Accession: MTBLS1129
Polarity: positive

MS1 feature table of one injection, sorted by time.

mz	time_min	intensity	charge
231.910	3.56	6.6e3	-
679.173	3.56	4.5e3	-
816.207	3.56	4.3e3	-
847.707	3.56	3.9e3	-
816.801	3.56	1.0e4	-
678.972	3.56	6.8e3	-
816.999	3.56	5.9e3	-
648.766	3.56	4.1e3	-
272.933	3.57	8.4e3	-
199.187	3.60	4.5e3	-
218.974	3.60	4.1e3	-
695.881	3.60	2.3e4	2
476.907	3.60	1.4e4	-
714.857	3.60	1.1e4	2
706.872	3.60	1.1e4	2
613.343	3.60	7.5e3	2
970.421	3.60	6.7e3	2
236.164	3.60	5.6e3	-
477.575	3.60	4.9e3	-
659.933	3.60	4.0e3	3
607.552	3.61	4.1e3	-
149.058	3.62	1.6e4	1
199.130	3.62	6.9e3	-
295.049	3.62	5.3e3	-
861.423	3.63	5.8e3	3
217.104	3.63	4.0e3	-
646.575	3.63	2.3e4	2
646.328	3.63	1.6e4	2
312.151	3.63	5.3e3	-
862.424	3.63	4.2e3	-
255.945	3.65	1.2e4	-
788.931	3.65	3.8e3	2
371.265	3.65	4.4e3	1
239.966	3.66	7.5e3	-
273.958	3.67	4.0e3	-
737.237	3.68	9.8e3	3
884.481	3.68	9.8e3	-
761.582	3.68	4.5e3	-
884.684	3.68	1.2e4	-
884.884	3.68	1.1e4	-
737.403	3.68	1.1e4	3
703.574	3.68	5.4e3	-
737.067	3.68	4.4e3	1
273.955	3.68	4.1e3	-
885.279	3.68	3.8e3	-
885.077	3.69	5.9e3	-
416.351	3.70	1.3e4	1
272.936	3.71	8.0e3	-
185.114	3.71	5.1e3	-
126.990	3.71	4.5e3	-
177.951	3.72	5.5e3	-
814.645	3.72	5.0e3	-
815.035	3.72	4.0e3	-
814.836	3.73	5.3e3	-
255.942	3.73	1.1e4	-
337.226	3.74	7.0e3	-
326.085	3.76	9.9e3	1
257.975	3.76	4.0e3	-
272.933	3.77	7.6e3	-
853.465	3.77	3.8e3	-
658.786	3.77	5.3e3	-
915.087	3.77	4.5e3	-
765.570	3.77	4.5e3	3
765.409	3.77	4.2e3	3
853.255	3.77	4.2e3	-
773.416	3.77	4.1e3	-
892.992	3.77	4.0e3	2
853.661	3.77	3.9e3	-
914.495	3.78	3.5e4	-
761.579	3.78	2.3e4	1
914.693	3.78	1.8e4	-
913.693	3.78	1.7e4	-
768.240	3.78	1.3e4	3
768.070	3.78	1.1e4	3
921.677	3.78	1.0e4	-
921.477	3.78	8.6e3	-
922.081	3.78	7.6e3	-
767.901	3.78	5.2e3	1
918.695	3.78	5.1e3	-
658.495	3.78	4.9e3	-
658.638	3.78	4.9e3	-
918.494	3.78	4.7e3	-
653.217	3.78	3.9e3	-
747.406	3.78	3.9e3	-
922.271	3.78	4.3e3	-
385.147	3.79	2.1e4	1
664.936	3.79	1.2e4	-
665.137	3.79	1.1e4	-
831.159	3.79	4.1e3	-
665.338	3.80	7.3e3	-
554.281	3.80	6.8e3	3
554.450	3.80	6.8e3	-
664.736	3.80	6.4e3	-
665.537	3.80	4.9e3	-
126.996	3.80	4.4e3	-
830.916	3.80	4.2e3	-
461.145	3.80	7.9e3	-
440.259	3.80	3.8e3	-
544.778	3.81	4.0e3	3
653.731	3.82	5.7e3	-
